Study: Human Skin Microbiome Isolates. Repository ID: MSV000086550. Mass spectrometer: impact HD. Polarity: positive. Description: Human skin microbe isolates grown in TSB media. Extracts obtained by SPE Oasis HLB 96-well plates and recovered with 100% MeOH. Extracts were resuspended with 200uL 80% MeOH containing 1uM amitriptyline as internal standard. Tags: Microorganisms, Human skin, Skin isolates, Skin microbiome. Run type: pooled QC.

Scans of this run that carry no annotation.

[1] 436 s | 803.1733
136.9788	68
211.0036	59
285.0263	195
286.0267	56
287.0255	26
359.0482	553
360.0489	168
361.0463	97
433.0696	38
467.0974	823
468.0986	351
469.0956	219
470.0960	61
541.1185	999
542.1188	539
543.1169	361
544.1151	127
545.1147	35
615.1397	67
616.1407	39
617.1400	27
803.1724	30

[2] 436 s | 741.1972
73.0176	62
147.0447	95
149.0240	262
167.0360	333
168.0357	50
221.0685	114
225.0280	214
239.0805	296
240.0818	68
281.0392	266
282.0401	68
283.0348	45
284.9971	106
299.0506	999
300.0505	284
301.0483	153
341.0083	141
344.9680	165
345.9699	57
355.0606	148
356.0622	69
359.0199	500
360.0202	167
361.0185	113
415.0308	219
416.0300	107
417.0272	64
429.0837	83

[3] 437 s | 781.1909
149.0237	11
167.0361	10
223.0482	29
224.0496	13
225.0292	16
281.0390	14
283.0374	9
284.9983	26
285.9990	15
286.9965	14
299.0511	44
300.0521	27
301.0487	29
341.0102	9
355.0610	70
356.0627	56
357.0598	67
358.0604	17
359.0206	32
360.0212	22
361.0179	25
371.0936	19
372.0935	14
373.0897	16
429.0829	10
430.0834	11
431.0824	17
781.1906	999

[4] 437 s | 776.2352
73.0181	60
149.0239	85
167.0364	100
223.0485	287
224.0495	67
225.0280	141
266.9866	67
281.0399	134
284.9982	271
285.9982	73
297.0709	87
299.0511	522
300.0514	139
301.0494	72
341.0091	98
355.0616	999
356.0622	375
357.0598	216
359.0205	436
360.0202	135
361.0198	84
371.0933	257
372.0937	96
373.0827	76
429.0826	207
430.0837	88
431.0812	61
445.1148	70

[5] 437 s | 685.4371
685.4371	999

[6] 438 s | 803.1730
136.9787	65
211.0045	45
285.0261	158
286.0278	36
359.0479	543
360.0501	147
361.0461	72
433.0683	23
467.0981	742
468.0985	327
469.0971	186
470.1003	53
471.0945	21
541.1187	999
542.1194	570
543.1171	366
544.1171	112
545.1124	28
615.1404	68
616.1412	30
617.1386	27
803.1727	22

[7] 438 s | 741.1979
73.0175	98
147.0451	118
149.0238	313
167.0363	380
168.0360	57
221.0680	96
225.0284	233
226.0242	51
239.0805	344
240.0818	61
281.0400	261
282.0388	66
284.9985	103
299.0508	999
300.0505	248
301.0480	147
341.0086	116
344.9677	178
345.9671	51
355.0620	123
356.0631	62
359.0204	521
360.0208	146
361.0182	106
415.0302	237
416.0324	96
417.0313	54
429.0826	84

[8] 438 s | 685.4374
685.4371	999

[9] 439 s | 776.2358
73.0187	69
116.1197	100
149.0235	77
167.0360	108
223.0483	283
224.0491	55
225.0298	111
266.9869	80
281.0383	134
284.9992	312
285.9988	61
297.0705	105
299.0498	534
300.0490	137
301.0475	106
341.0088	82
355.0618	999
356.0635	308
357.0607	216
359.0204	485
360.0202	152
361.0182	73
371.0938	236
372.0948	85
373.0757	99
415.0306	90
429.0816	224
430.0816	79

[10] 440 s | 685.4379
685.4374	999

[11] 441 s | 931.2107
223.0465	11
225.0282	6
299.0526	20
301.0482	10
355.0607	36
356.0614	18
357.0624	12
360.0245	8
373.0962	6
429.0826	11
430.0815	8
431.0823	12
685.4328	9
929.2337	13
931.2103	999

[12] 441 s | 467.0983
90.9516	73
139.0523	51
179.0851	60
195.0801	50
249.0984	64
325.1489	53
353.1838	55
405.2202	62
405.2526	52
465.2334	183
467.0965	999

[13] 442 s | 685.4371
685.4368	999

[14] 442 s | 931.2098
223.0500	14
225.0257	7
226.9405	13
297.0680	9
299.0528	13
355.0610	23
356.0607	21
357.0610	11
358.0603	10
360.0215	9
371.0864	8
372.0891	7
429.0821	7
431.0737	7
685.4529	9
686.4516	7
929.2321	26
931.2091	999

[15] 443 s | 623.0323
125.9694	50
269.9235	52
287.9392	54
289.9305	78
290.9173	75
309.9404	40
329.9469	40
331.9460	150
333.9385	52
351.9509	100
353.9469	51
393.9631	257
413.9723	165
415.9676	131
455.9825	184
457.9773	68
475.9899	210
477.9868	381
478.9855	41
540.0045	999
541.0067	123
558.0144	366
623.0336	921

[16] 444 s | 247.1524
83.0323	51
107.0346	96
120.0562	21
124.0637	999
125.0667	87
148.0664	354
149.0718	24
165.0935	119
189.0965	27

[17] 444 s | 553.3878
158.9427	20
263.1849	33
298.3373	32
313.1703	482
314.1737	92
315.1758	41
550.6261	999
551.3468	47
551.6310	467
553.3890	155

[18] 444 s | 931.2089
352.7948	14
356.0622	24
430.0855	22
685.4346	14
929.2391	37
931.2090	999

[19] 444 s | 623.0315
289.9311	63
290.9131	44
291.9276	42
311.9361	41
313.1708	37
329.9468	55
331.9432	130
333.9417	37
351.9497	120
353.9448	61
373.9563	56
393.9650	214
413.9706	136
415.9675	134
455.9827	218
457.9763	56
475.9898	191
477.9860	380
478.9825	42
540.0035	999
541.0070	73
558.0152	299
559.0157	40
623.0322	925

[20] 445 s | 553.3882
123.0173	26
181.0670	25
298.3364	52
313.1709	328
314.1713	73
550.6263	999
551.2756	28
551.3568	40
551.6302	410
553.3853	128

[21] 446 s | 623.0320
125.9677	36
245.9215	37
247.9203	37
287.9359	41
289.9330	63
290.9178	35
291.9297	54
313.1692	35
331.9427	115
351.9504	93
353.9482	46
373.9568	35
391.9730	34
393.9630	270
395.9633	39
413.9697	167
415.9674	133
455.9832	181
457.9798	76
475.9888	235
477.9843	372
540.0043	999
541.0032	119
558.0181	334
559.0187	40
602.0175	36
623.0308	921

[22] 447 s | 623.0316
125.9672	45
269.9218	56
287.9369	59
289.9334	82
290.9185	53
309.9375	42
331.9432	125
333.9405	40
351.9505	82
373.9568	63
391.9675	44
393.9627	256
395.9594	46
413.9735	138
415.9647	134
455.9846	190
457.9764	51
475.9905	213
477.9864	341
540.0044	999
541.0087	109
558.0139	349
602.0248	37
623.0312	838

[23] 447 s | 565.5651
95.0590	22
109.0767	22
158.9434	52
181.0650	26
184.8684	28
195.0814	26
221.0997	28
226.9346	36
235.1170	26
267.2607	60
281.2813	134
282.2679	999
283.2711	197
284.2834	71
299.2942	241
300.3056	47
309.3173	152
310.3005	971
311.3022	251
312.3135	62
327.3251	182
328.3282	71
562.4069	38
563.2546	24
563.3525	61

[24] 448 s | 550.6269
90.9501	18
123.0164	16
179.0851	20
226.9346	17
237.1011	20
251.1141	31
298.3334	41
313.1684	93
547.3483	19
548.8032	19
550.6276	999

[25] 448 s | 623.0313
125.9687	46
269.9252	55
287.9384	52
289.9307	83
290.9160	51
291.9275	41
309.9444	44
311.9356	47
329.9474	51
331.9445	107
333.9436	66
351.9518	76
353.9502	44
373.9542	43
391.9704	47
393.9641	219
413.9727	149
415.9682	131
455.9808	177
457.9801	85
475.9894	227
477.9857	447
478.9810	41
540.0044	927
541.0080	136
558.0109	350
621.4210	44
623.0324	999

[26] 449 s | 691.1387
158.9438	11
194.9845	37
216.9097	12
217.0311	12
223.0469	29
224.0541	25
226.9353	26
299.0526	34
300.0496	17
301.0499	23
309.2692	12
311.2848	19
355.0609	26
356.0619	34
357.0630	17
361.0096	18
687.4518	86
688.4516	57
689.4427	23
689.5094	18
691.1385	999

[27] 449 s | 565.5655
90.9483	29
184.8715	41
193.0657	33
226.9370	34
267.2586	47
281.2830	167
282.2670	999
283.2708	159
284.2755	109
295.1529	29
299.2966	125
300.2964	56
309.3161	140
310.3008	939
311.3040	282
312.3081	42
327.3262	198
328.3301	36
562.3649	36
563.3129	56
563.3809	114
565.5641	33

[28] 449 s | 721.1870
90.9505	27
158.9444	39
198.9577	40
225.0292	28
237.0657	137
238.0659	33
239.0642	65
261.1374	27
268.9808	28
284.9957	45
286.0061	36
299.0513	43
355.0603	84
356.0646	84
357.0592	69
360.0255	32
361.0177	55
375.0801	33
431.0797	40
495.2598	49
587.5446	29
607.3953	30
685.4358	859
686.4322	42
719.4009	30
719.4716	30
719.5773	32
721.1865	999

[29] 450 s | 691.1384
123.0167	14
158.9419	14
194.9852	60
223.0486	24
225.0266	26
227.0254	31
284.9940	14
286.9961	16
299.0461	18
301.0500	17
311.2859	30
352.7938	16
355.0574	28
356.0598	24
357.0581	29
519.2562	17
621.4186	17
629.5576	16
687.4471	95
688.4495	88
688.5822	21
689.4324	19
689.5132	40
689.5794	47
691.1384	999

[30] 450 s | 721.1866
158.9436	15
167.0362	20
223.0495	19
225.0261	16
237.0675	66
238.0658	38
239.0655	30
284.9982	30
286.9988	24
299.0510	15
300.0537	34
301.0500	40
343.0087	20
355.0645	56
356.0624	40
357.0610	68
358.0583	32
359.0221	62
360.0236	36
361.0170	63
372.0951	20
430.0817	22
431.0825	15
519.2545	22
587.5543	22
685.4363	321
686.4328	20
721.1871	999

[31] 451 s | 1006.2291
200.9355	24
371.0928	30
1006.2296	999

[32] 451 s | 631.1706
158.9456	138
175.0164	72
184.8689	61
221.1067	57
355.0599	81
627.5223	55
628.5316	107
629.3569	81
629.4090	61
629.5121	178
631.1709	999

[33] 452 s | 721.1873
172.9624	26
216.9063	23
225.0289	25
237.0649	106
238.0645	74
239.0628	52
240.0697	25
281.0383	39
284.9989	28
285.9992	25
286.9985	33
299.0496	58
300.0550	48
301.0484	47
341.0100	25
355.0627	67
356.0605	55
357.0586	136
358.0616	40
359.0223	41
360.0223	57
361.0185	74
362.0156	24
431.0804	69
519.2621	23
685.4357	422
719.3705	25
721.1866	999

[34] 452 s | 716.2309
73.0181	100
91.0308	103
149.0246	172
167.0364	172
223.0483	340
225.0283	177
226.9364	90
237.0659	801
238.0656	223
239.0775	155
281.0406	93
284.9959	279
285.9936	106
299.0536	391
300.0549	147
311.0891	91
341.0083	125
355.0617	999
356.0620	497
357.0594	213
359.0188	513
360.0238	170
361.0201	134
371.0940	155
372.0957	99
429.0821	288
430.0853	163
431.0835	109

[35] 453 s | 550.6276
107.9425	19
123.0212	22
158.9462	28
172.9612	31
209.0632	18
237.0972	23
298.3389	50
309.1187	18
311.1305	18
313.1705	40
485.3514	21
547.3705	27
548.7974	20
550.6253	999

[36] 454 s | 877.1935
211.0041	47
285.0264	34
359.0475	301
360.0496	74
361.0457	31
433.0702	269
434.0708	90
435.0695	69
467.0989	398
468.0992	164
469.0977	92
470.0936	36
541.1193	999
542.1198	464
543.1173	331
544.1195	106
545.1146	37
615.1394	106
616.1401	59
617.1404	32

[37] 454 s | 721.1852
123.0172	61
132.9672	44
200.9338	68
226.9394	71
237.0672	43
519.2535	36
551.3348	51
587.5463	59
685.4364	999
686.4509	52
718.5345	38
719.3932	44
719.4605	43
719.4986	50
719.5832	38
721.1842	173

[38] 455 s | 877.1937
136.9778	22
211.0029	45
285.0268	35
359.0487	345
360.0503	109
361.0468	47
433.0709	304
434.0719	101
435.0688	86
436.0670	24
467.0980	406
468.0983	166
469.0944	108
541.1183	999
542.1190	465
543.1174	342
544.1157	93
545.1158	35
615.1401	122
616.1405	63
617.1381	46
618.1377	24

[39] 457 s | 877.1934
136.9795	31
211.0035	38
285.0244	32
359.0492	300
360.0496	94
361.0483	62
433.0706	311
434.0724	112
435.0686	60
467.0989	389
468.0994	166
469.0968	90
470.0970	32
541.1193	999
542.1197	505
543.1185	350
544.1183	107
545.1150	25
615.1411	119
616.1395	70
617.1385	50
618.1362	22

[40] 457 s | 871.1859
136.9779	22
211.0041	55
359.0494	228
433.0706	218
467.1003	406
541.1186	999
542.1202	69
615.1389	113
616.1431	23
871.1846	124

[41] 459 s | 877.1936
136.9788	31
211.0031	38
285.0260	43
359.0486	319
360.0506	93
361.0458	47
433.0705	320
434.0705	107
435.0691	63
467.0982	367
468.0995	148
469.0962	110
470.0978	38
541.1189	999
542.1199	508
543.1169	318
544.1175	107
545.1201	24
615.1399	125
616.1417	59
617.1399	39

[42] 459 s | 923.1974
136.9778	20
211.0027	28
285.0249	21
359.0495	390
360.0474	92
361.0517	59
433.0702	329
434.0695	150
435.0656	69
436.0736	22
467.0973	287
468.0991	139
469.0979	74
470.0955	26
541.1185	999
542.1186	503
543.1193	324
544.1219	66
545.1138	38
615.1406	77
616.1433	54
617.1375	51
855.2098	514
856.2129	451
857.2087	360
858.2088	189
859.2109	63
860.2019	29

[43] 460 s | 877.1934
136.9783	28
211.0028	42
285.0264	42
359.0490	311
360.0495	72
361.0461	57
433.0703	301
434.0719	92
435.0695	87
467.0988	386
468.0983	148
469.0972	104
470.0960	22
541.1190	999
542.1192	440
543.1172	336
544.1181	111
545.1182	38
615.1392	124
616.1382	64
617.1353	31

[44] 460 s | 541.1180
147.0432	8
149.0232	16
151.0213	14
167.0390	16
169.0336	10
181.0629	13
184.8686	8
195.0845	9
197.0603	12
235.1177	9
256.2503	78
257.2549	18
283.0359	20
283.2521	19
284.2831	18
285.2861	9
299.0493	37
300.0496	31
301.0474	50
302.0552	21
311.2860	35
312.2907	14
346.9633	20
362.0196	10
417.0282	21
539.2505	9
539.2968	10
541.1191	999

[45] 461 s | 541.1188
123.0179	9
147.0445	11
149.0251	14
158.9439	15
167.0362	37
168.0369	12
184.8713	12
200.9357	12
225.0296	11
239.0822	13
256.2538	36
282.0407	11
283.0383	13
283.2502	17
284.2835	24
285.0171	10
285.2843	14
295.1351	10
299.0509	32
300.0489	25
301.0509	38
302.0522	12
311.2828	36
312.2877	13
346.9655	18
417.0281	14
539.2863	13
541.1194	999

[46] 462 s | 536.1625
73.0188	59
91.0307	40
147.0452	82
149.0238	290
150.0256	48
158.9437	39
167.0355	288
168.0354	67
223.0471	52
225.0269	83
239.0796	75
256.2484	41
281.0386	245
282.0396	97
282.2681	44
283.0195	65
299.0511	999
300.0510	274
301.0482	135
302.0482	37
326.9560	36
344.9683	166
345.9671	63
346.9673	55
359.0207	111
415.0306	190
416.0285	68
417.0276	76

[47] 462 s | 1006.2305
226.9341	25
355.0608	17
357.0614	23
1003.2417	34
1006.2288	999

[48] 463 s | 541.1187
123.0229	7
147.0436	8
149.0248	17
151.0231	6
167.0367	22
169.0364	8
184.8717	6
223.0754	5
225.0358	7
256.2504	18
282.0420	9
283.0358	16
283.2538	9
284.2837	14
299.0505	33
300.0525	26
301.0498	41
302.0493	12
311.2823	22
346.9707	9
362.0197	6
417.0304	10
418.0265	5
541.1181	999

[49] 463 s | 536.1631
147.0454	104
149.0242	153
158.9427	47
167.0360	329
168.0379	52
221.0691	50
223.0470	54
225.0274	75
239.0819	103
256.2512	46
281.0383	184
282.0374	80
282.2668	39
283.0243	40
299.0499	999
300.0504	251
301.0479	154
326.9558	47
341.0087	46
344.9675	184
345.9661	86
346.9678	49
359.0190	107
360.0241	41
361.0164	35
415.0288	152
416.0278	61
417.0323	44

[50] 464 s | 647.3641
158.9433	30
181.0664	13
184.8703	23
226.9364	33
347.1661	19
423.2591	14
441.2917	20
442.2913	14
645.3378	14
645.4978	30
645.5449	32
647.3636	999

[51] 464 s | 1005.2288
196.9801	20
216.9081	36
356.0569	28
431.0786	19
856.2218	18
1003.2572	26
1005.2294	999
